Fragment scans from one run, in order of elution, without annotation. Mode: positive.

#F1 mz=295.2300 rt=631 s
mz=149.0984 int=69
mz=209.1527 int=6
mz=231.1889 int=5
mz=238.2008 int=12
mz=241.2465 int=5
mz=249.2560 int=7
mz=259.1702 int=25
mz=277.1874 int=100
mz=278.1089 int=8

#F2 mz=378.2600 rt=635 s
mz=123.1206 int=10
mz=277.0738 int=10
mz=293.2086 int=13
mz=294.3668 int=10
mz=295.2047 int=14
mz=316.2224 int=18
mz=318.2756 int=27
mz=320.2958 int=16
mz=334.2812 int=10
mz=336.1921 int=8
mz=343.3674 int=11
mz=360.2773 int=100
mz=361.2199 int=57
mz=362.2297 int=15

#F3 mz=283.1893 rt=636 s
mz=95.0853 int=36
mz=109.1009 int=55
mz=123.1165 int=37
mz=135.0801 int=29
mz=163.1476 int=52
mz=165.1633 int=77
mz=195.1012 int=40
mz=195.1374 int=46
mz=205.1582 int=46
mz=209.1529 int=69
mz=227.0823 int=34
mz=233.1530 int=41
mz=265.2150 int=39
mz=283.1864 int=100

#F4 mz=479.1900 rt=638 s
mz=102.1276 int=100
mz=102.9450 int=4
mz=103.1309 int=35
mz=104.1071 int=4
mz=161.0360 int=6
mz=163.0516 int=26
mz=179.0462 int=20
mz=193.0621 int=41
mz=308.1963 int=56
mz=374.2442 int=27
mz=392.2538 int=54
mz=423.1324 int=56
mz=447.1663 int=5
mz=479.1920 int=60

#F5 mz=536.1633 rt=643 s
mz=149.0446 int=49
mz=167.0551 int=18
mz=221.0842 int=10
mz=223.0631 int=9
mz=239.0945 int=7
mz=281.0505 int=57
mz=299.0611 int=100
mz=341.0170 int=7
mz=344.9757 int=23
mz=359.0277 int=15
mz=415.0355 int=45

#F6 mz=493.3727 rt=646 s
mz=102.1065 int=50
mz=392.3505 int=100
mz=393.3445 int=13
mz=394.3566 int=10
mz=475.3737 int=4

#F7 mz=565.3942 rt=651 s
mz=156.1150 int=15
mz=174.1239 int=29
mz=392.2747 int=100
mz=547.4228 int=57

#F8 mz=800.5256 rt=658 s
mz=387.1404 int=29
mz=449.2587 int=28
mz=472.8640 int=32
mz=479.3610 int=28
mz=504.0033 int=34
mz=519.4786 int=38
mz=633.1880 int=49
mz=738.0956 int=49
mz=740.5004 int=84
mz=747.3246 int=53
mz=782.6096 int=100
mz=783.4967 int=76
mz=786.6748 int=65
mz=791.4894 int=32

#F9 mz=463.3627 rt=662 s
mz=376.3456 int=82
mz=403.1492 int=14
mz=405.2427 int=9
mz=419.1675 int=5
mz=445.2091 int=43
mz=446.1462 int=100
mz=455.1326 int=5

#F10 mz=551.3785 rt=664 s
mz=142.0242 int=5
mz=160.0767 int=11
mz=392.2559 int=100
mz=533.3702 int=38

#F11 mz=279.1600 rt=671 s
mz=123.1479 int=7
mz=137.0726 int=7
mz=149.0510 int=21
mz=151.1778 int=5
mz=193.2156 int=6
mz=205.0326 int=100
mz=219.1731 int=9
mz=221.2365 int=7
mz=222.1455 int=12
mz=223.2101 int=8
mz=233.1733 int=11
mz=237.1942 int=9
mz=243.2667 int=16
mz=261.2236 int=65

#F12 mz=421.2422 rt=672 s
mz=319.2437 int=100
mz=320.1834 int=5
mz=337.2183 int=19
mz=375.2801 int=7
mz=376.3194 int=31
mz=403.3805 int=5

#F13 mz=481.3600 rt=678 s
mz=392.2624 int=22
mz=393.2815 int=72
mz=394.2662 int=100
mz=463.4965 int=10

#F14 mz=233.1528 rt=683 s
mz=123.0738 int=6
mz=135.1447 int=8
mz=149.0962 int=26
mz=163.0799 int=22
mz=173.1505 int=7
mz=175.1317 int=16
mz=176.2103 int=10
mz=177.1833 int=19
mz=187.1613 int=10
mz=191.1709 int=24
mz=203.1542 int=5
mz=205.1731 int=30
mz=215.1128 int=100
mz=216.1580 int=7

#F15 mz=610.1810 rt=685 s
mz=149.0445 int=16
mz=167.0551 int=7
mz=221.0838 int=27
mz=239.0944 int=16
mz=281.0502 int=13
mz=285.0088 int=32
mz=299.0608 int=22
mz=344.9753 int=5
mz=355.0690 int=100
mz=400.9834 int=9
mz=415.0351 int=11
mz=418.9937 int=9

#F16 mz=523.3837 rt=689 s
mz=132.0941 int=24
mz=253.2486 int=9
mz=421.2287 int=6
mz=435.4975 int=5
mz=439.1935 int=6
mz=460.3925 int=9
mz=463.2030 int=18
mz=465.3147 int=25
mz=478.4510 int=5
mz=479.2262 int=11
mz=487.4306 int=13
mz=505.1896 int=100
mz=506.2029 int=21
mz=507.1410 int=33

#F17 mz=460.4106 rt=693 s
mz=140.0832 int=10
mz=321.2787 int=27
mz=347.2648 int=5
mz=348.3083 int=100

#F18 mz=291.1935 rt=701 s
mz=149.0862 int=13
mz=169.1642 int=23
mz=175.0845 int=14
mz=177.1604 int=9
mz=190.1720 int=31
mz=203.2350 int=9
mz=207.1188 int=39
mz=233.1746 int=8
mz=234.1980 int=17
mz=235.1740 int=16
mz=245.2109 int=11
mz=247.2354 int=10
mz=273.2377 int=100
mz=274.2239 int=26

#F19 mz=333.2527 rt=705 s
mz=163.0237 int=4
mz=179.0399 int=5
mz=211.1827 int=7
mz=219.1534 int=4
mz=250.2427 int=7
mz=259.2345 int=8
mz=273.0890 int=5
mz=275.2206 int=5
mz=277.2310 int=5
mz=287.2502 int=21
mz=291.2990 int=7
mz=315.2107 int=88
mz=316.1675 int=8
mz=333.2509 int=100

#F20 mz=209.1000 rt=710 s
mz=123.1065 int=7
mz=131.1029 int=7
mz=135.1455 int=12
mz=149.1293 int=14
mz=151.1582 int=10
mz=167.0933 int=15
mz=173.1979 int=6
mz=181.1702 int=6
mz=190.2307 int=4
mz=191.1840 int=100
mz=192.1573 int=5
mz=193.0129 int=5

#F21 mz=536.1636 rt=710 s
mz=149.0445 int=48
mz=167.0549 int=19
mz=221.0836 int=11
mz=223.0629 int=10
mz=239.0940 int=6
mz=281.0502 int=56
mz=299.0608 int=100
mz=341.0165 int=6
mz=344.9754 int=21
mz=359.0273 int=17
mz=415.0352 int=46

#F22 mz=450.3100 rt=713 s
mz=377.3239 int=12
mz=387.2016 int=9
mz=390.2202 int=22
mz=391.4288 int=16
mz=392.2965 int=100
mz=393.0923 int=9
mz=394.0218 int=8
mz=407.1707 int=6
mz=408.2570 int=7
mz=409.1898 int=8
mz=415.1479 int=18
mz=418.3531 int=7
mz=432.1964 int=44
mz=433.2666 int=28

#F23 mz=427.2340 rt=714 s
mz=129.1673 int=17
mz=185.1678 int=5
mz=269.2368 int=100
mz=287.3304 int=20
mz=315.2820 int=17
mz=339.3062 int=5
mz=341.2215 int=7
mz=343.2313 int=5
mz=367.2802 int=21
mz=383.2060 int=8
mz=386.2302 int=7
mz=409.4700 int=29
mz=410.4217 int=88
mz=418.9527 int=5

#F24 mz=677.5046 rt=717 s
mz=474.4628 int=24
mz=538.4588 int=100
mz=539.4434 int=7
mz=556.5561 int=5
mz=564.3983 int=4
mz=565.4482 int=51
mz=566.2885 int=4
mz=572.5360 int=22
mz=617.0717 int=5
mz=630.5872 int=15
mz=643.6631 int=17
mz=645.6220 int=17
mz=659.4111 int=7
mz=660.3102 int=4

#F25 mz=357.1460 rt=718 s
mz=115.0565 int=18
mz=202.1848 int=8
mz=231.2524 int=11
mz=245.2185 int=22
mz=255.3082 int=27
mz=283.2751 int=17
mz=297.1826 int=43
mz=299.2617 int=9
mz=301.2845 int=31
mz=310.9442 int=22
mz=315.2718 int=12
mz=339.2353 int=100
mz=340.3148 int=31
mz=341.1440 int=9

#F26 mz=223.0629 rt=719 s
mz=109.1373 int=8
mz=139.0676 int=9
mz=140.0126 int=12
mz=147.1415 int=8
mz=163.0661 int=9
mz=165.1113 int=25
mz=166.1766 int=10
mz=167.1265 int=9
mz=177.0877 int=29
mz=179.0849 int=9
mz=181.1154 int=8
mz=187.1650 int=8
mz=205.1062 int=100
mz=207.0507 int=96

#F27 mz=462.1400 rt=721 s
mz=140.1429 int=100
mz=141.1463 int=53
mz=321.2745 int=17
mz=322.2781 int=36
mz=348.2879 int=41
mz=349.2890 int=79
mz=350.2896 int=6

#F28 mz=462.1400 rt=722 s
mz=140.1266 int=6
mz=321.3484 int=5
mz=322.3130 int=9
mz=348.3382 int=18
mz=349.3222 int=49
mz=350.3516 int=8
mz=427.3539 int=4
mz=443.4127 int=5
mz=445.1352 int=100

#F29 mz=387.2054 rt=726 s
mz=105.0697 int=91
mz=128.9534 int=17
mz=149.0592 int=6
mz=152.8258 int=5
mz=154.9840 int=4
mz=175.0144 int=11
mz=229.0973 int=22
mz=231.0764 int=11
mz=255.1192 int=8
mz=275.0662 int=10
mz=331.1294 int=100
mz=343.1853 int=6
mz=345.2502 int=5
mz=355.8486 int=4

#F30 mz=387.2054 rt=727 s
mz=255.1859 int=4
mz=281.1904 int=11
mz=305.2457 int=4
mz=315.1559 int=6
mz=327.0369 int=13
mz=329.3371 int=9
mz=331.0852 int=100
mz=341.2508 int=6
mz=345.2807 int=8
mz=346.1671 int=4
mz=351.3288 int=20
mz=352.3013 int=8
mz=369.1692 int=45
mz=370.2381 int=10

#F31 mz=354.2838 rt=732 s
mz=103.0656 int=100
mz=175.1011 int=76
mz=336.3176 int=23
mz=337.3232 int=40

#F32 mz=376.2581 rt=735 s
mz=157.1491 int=5
mz=209.1461 int=9
mz=230.7888 int=9
mz=256.1332 int=6
mz=292.2199 int=8
mz=293.2017 int=76
mz=302.1870 int=32
mz=316.2332 int=9
mz=334.2106 int=5
mz=340.2620 int=7
mz=341.2851 int=8
mz=348.3384 int=6
mz=358.3107 int=100
mz=359.2907 int=30

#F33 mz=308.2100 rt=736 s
mz=102.0902 int=10
mz=106.9066 int=9
mz=109.1004 int=11
mz=111.8878 int=8
mz=152.8828 int=9
mz=207.1118 int=100
mz=209.7861 int=9
mz=211.9083 int=8
mz=224.1393 int=54
mz=244.9067 int=9
mz=250.7275 int=8
mz=269.3338 int=8
mz=290.1721 int=11

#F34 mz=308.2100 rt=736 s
mz=109.1111 int=9
mz=140.1299 int=8
mz=164.1496 int=9
mz=167.1594 int=12
mz=207.0835 int=77
mz=220.0687 int=8
mz=224.1736 int=33
mz=232.2191 int=14
mz=234.2473 int=7
mz=236.2809 int=7
mz=265.0403 int=13
mz=272.3099 int=11
mz=290.1835 int=100
mz=291.2601 int=46

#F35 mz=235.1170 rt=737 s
mz=113.1504 int=7
mz=118.1338 int=7
mz=135.1325 int=8
mz=138.1475 int=21
mz=149.1468 int=11
mz=151.0709 int=13
mz=165.1358 int=7
mz=175.1493 int=13
mz=177.1081 int=15
mz=178.2009 int=29
mz=179.1185 int=27
mz=193.0470 int=13
mz=207.1199 int=10
mz=217.1815 int=100

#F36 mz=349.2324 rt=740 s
mz=85.0819 int=6
mz=149.1263 int=18
mz=151.1638 int=6
mz=233.1840 int=10
mz=237.2171 int=9
mz=247.2119 int=13
mz=251.2652 int=6
mz=252.2961 int=6
mz=275.1628 int=8
mz=289.1882 int=7
mz=291.1725 int=7
mz=304.9228 int=7
mz=331.3044 int=100
mz=332.2170 int=16

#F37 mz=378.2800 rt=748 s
mz=97.0629 int=8
mz=99.0367 int=10
mz=266.1912 int=22
mz=293.0987 int=11
mz=297.3484 int=7
mz=304.2949 int=7
mz=318.1533 int=19
mz=320.1742 int=9
mz=333.3521 int=8
mz=342.3988 int=9
mz=343.2672 int=7
mz=360.3275 int=100
mz=361.1954 int=45
mz=362.2426 int=9

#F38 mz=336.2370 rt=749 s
mz=109.0994 int=11
mz=123.0537 int=5
mz=196.2240 int=5
mz=203.1191 int=5
mz=204.0908 int=6
mz=276.2804 int=14
mz=277.2946 int=11
mz=279.0818 int=8
mz=280.3054 int=9
mz=291.2221 int=37
mz=294.2454 int=10
mz=294.9796 int=7
mz=318.2292 int=100
mz=319.2188 int=62

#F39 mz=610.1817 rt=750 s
mz=149.0445 int=18
mz=167.0549 int=6
mz=221.0837 int=25
mz=239.0942 int=18
mz=281.0503 int=11
mz=285.0087 int=29
mz=299.0607 int=21
mz=344.9752 int=5
mz=355.0689 int=100
mz=400.9836 int=8
mz=415.0350 int=9
mz=418.9933 int=9

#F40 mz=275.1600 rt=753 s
mz=107.1160 int=8
mz=149.1448 int=11
mz=153.0811 int=11
mz=191.1057 int=10
mz=201.1357 int=8
mz=203.2098 int=12
mz=215.1114 int=14
mz=219.2272 int=32
mz=229.2266 int=39
mz=231.1894 int=8
mz=233.1760 int=26
mz=247.2081 int=14
mz=257.1933 int=100
mz=258.2654 int=17

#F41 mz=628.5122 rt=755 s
mz=140.1230 int=4
mz=489.4335 int=27
mz=515.5765 int=10
mz=516.4814 int=100
mz=611.4384 int=12

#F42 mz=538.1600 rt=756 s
mz=149.0445 int=97
mz=151.0411 int=30
mz=167.0549 int=38
mz=281.0504 int=52
mz=282.0511 int=22
mz=283.0480 int=61
mz=299.0609 int=89
mz=300.0611 int=38
mz=301.0580 int=100
mz=322.9143 int=23
mz=346.9731 int=49
mz=361.0249 int=21
mz=417.0332 int=34
mz=419.8513 int=49

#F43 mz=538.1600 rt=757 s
mz=281.0716 int=9
mz=282.0457 int=4
mz=283.0353 int=11
mz=505.1212 int=33
mz=521.1039 int=100

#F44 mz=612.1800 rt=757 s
mz=149.0443 int=23
mz=221.0837 int=31
mz=223.0799 int=14
mz=239.0941 int=20
mz=285.0086 int=32
mz=287.0057 int=21
mz=299.0611 int=20
mz=301.0575 int=16
mz=355.0691 int=60
mz=356.0694 int=41
mz=357.0664 int=100
mz=402.9812 int=11
mz=417.0341 int=12
mz=420.9908 int=13

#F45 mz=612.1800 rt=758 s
mz=355.1196 int=55
mz=356.1397 int=39
mz=357.1195 int=100
mz=373.1534 int=6
mz=567.3775 int=12
mz=579.1699 int=9
mz=594.3465 int=7
mz=595.3064 int=11

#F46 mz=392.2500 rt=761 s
mz=307.1841 int=8
mz=308.1964 int=100
mz=374.2429 int=50
mz=392.2528 int=53

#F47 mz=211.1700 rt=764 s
mz=123.0951 int=17
mz=127.1350 int=11
mz=137.0608 int=12
mz=138.1412 int=35
mz=139.1345 int=100
mz=147.1270 int=9
mz=153.1334 int=7
mz=154.1280 int=24
mz=155.1294 int=7
mz=165.1245 int=51
mz=169.1509 int=15
mz=175.1279 int=10
mz=193.1675 int=96
mz=194.0443 int=8

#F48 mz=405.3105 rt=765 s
mz=155.0683 int=4
mz=169.1487 int=30
mz=170.1186 int=100
mz=279.2104 int=5
mz=304.2085 int=7
mz=320.1014 int=4
mz=330.3744 int=4
mz=332.3280 int=5
mz=345.1521 int=6
mz=347.1959 int=9
mz=349.1228 int=10
mz=359.1264 int=5
mz=387.2891 int=38
mz=388.3463 int=11

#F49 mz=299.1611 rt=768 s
mz=149.0593 int=3
mz=149.0962 int=2
mz=177.0906 int=19
mz=197.1144 int=5
mz=225.1452 int=4
mz=239.1612 int=2
mz=257.1547 int=1
mz=281.1898 int=1
mz=299.1613 int=100

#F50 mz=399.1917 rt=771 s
mz=199.0721 int=7
mz=287.0671 int=19
mz=343.1293 int=100

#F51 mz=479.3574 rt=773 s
mz=273.1914 int=7
mz=379.1218 int=6
mz=381.1668 int=6
mz=392.3130 int=100
mz=395.1273 int=8
mz=419.2792 int=27
mz=420.2364 int=6
mz=421.3045 int=19
mz=422.0637 int=7
mz=433.4604 int=8
mz=435.2832 int=7
mz=443.2599 int=14
mz=461.3096 int=68
mz=462.3687 int=21

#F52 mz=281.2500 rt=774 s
mz=123.1388 int=13
mz=145.1096 int=6
mz=181.1828 int=12
mz=197.1817 int=9
mz=205.0303 int=8
mz=207.1674 int=11
mz=221.1796 int=12
mz=224.2474 int=9
mz=225.2322 int=6
mz=235.1438 int=10
mz=238.2551 int=7
mz=245.2418 int=33
mz=263.2475 int=100
mz=264.3000 int=10

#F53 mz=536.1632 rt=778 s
mz=149.0445 int=47
mz=167.0549 int=19
mz=221.0838 int=10
mz=223.0629 int=10
mz=239.0943 int=6
mz=281.0503 int=55
mz=299.0609 int=100
mz=341.0166 int=7
mz=344.9753 int=21
mz=359.0273 int=17
mz=415.0352 int=43

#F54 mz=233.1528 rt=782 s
mz=111.1078 int=9
mz=135.1070 int=34
mz=137.0765 int=6
mz=159.1160 int=8
mz=163.1973 int=11
mz=173.1571 int=17
mz=174.0278 int=6
mz=175.1403 int=11
mz=177.0942 int=55
mz=187.2110 int=11
mz=189.1169 int=8
mz=205.0997 int=27
mz=215.1377 int=100
mz=216.1939 int=16

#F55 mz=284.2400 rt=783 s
mz=154.1110 int=7
mz=166.1833 int=5
mz=184.0223 int=12
mz=224.1817 int=12
mz=225.1633 int=14
mz=227.1797 int=6
mz=239.1565 int=7
mz=242.2976 int=9
mz=248.2476 int=14
mz=249.2044 int=5
mz=252.2171 int=9
mz=256.2856 int=33
mz=266.1659 int=100
mz=267.2235 int=58

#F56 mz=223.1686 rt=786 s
mz=139.0917 int=25
mz=140.1259 int=8
mz=147.1301 int=12
mz=153.1058 int=18
mz=163.1402 int=9
mz=165.1525 int=20
mz=166.2025 int=7
mz=167.1071 int=8
mz=177.1481 int=55
mz=179.2330 int=10
mz=187.1414 int=11
mz=195.2150 int=7
mz=205.1766 int=100
mz=207.0130 int=80

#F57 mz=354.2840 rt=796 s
mz=103.0265 int=100
mz=175.0478 int=71
mz=233.1051 int=5
mz=336.1953 int=19
mz=337.1932 int=45

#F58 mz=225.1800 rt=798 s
mz=104.9814 int=11
mz=123.1545 int=25
mz=124.1229 int=6
mz=125.0952 int=7
mz=127.0149 int=9
mz=137.1396 int=10
mz=151.0773 int=10
mz=165.1195 int=7
mz=168.1256 int=12
mz=179.1365 int=36
mz=182.1944 int=13
mz=189.1093 int=8
mz=207.1348 int=100
mz=208.1914 int=13

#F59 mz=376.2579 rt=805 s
mz=141.1758 int=7
mz=156.9973 int=8
mz=209.0909 int=15
mz=292.2472 int=38
mz=293.1389 int=58
mz=302.2456 int=22
mz=313.2110 int=10
mz=315.9440 int=17
mz=316.9007 int=7
mz=331.2666 int=9
mz=341.2663 int=13
mz=358.2814 int=100
mz=359.1902 int=45
mz=367.8554 int=9

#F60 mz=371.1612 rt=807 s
mz=116.9677 int=21
mz=171.1120 int=2
mz=175.0151 int=11
mz=195.0355 int=40
mz=231.0777 int=4
mz=259.0722 int=5
mz=268.2632 int=4
mz=268.9494 int=4
mz=285.0095 int=2
mz=315.1343 int=33
mz=371.1617 int=100

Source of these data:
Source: Homo sapiens
MS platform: LTQ Orbitrap Velos
Time: 12 h
Treatment: mock infection
Material: primary human airway epithelial cells
Extract: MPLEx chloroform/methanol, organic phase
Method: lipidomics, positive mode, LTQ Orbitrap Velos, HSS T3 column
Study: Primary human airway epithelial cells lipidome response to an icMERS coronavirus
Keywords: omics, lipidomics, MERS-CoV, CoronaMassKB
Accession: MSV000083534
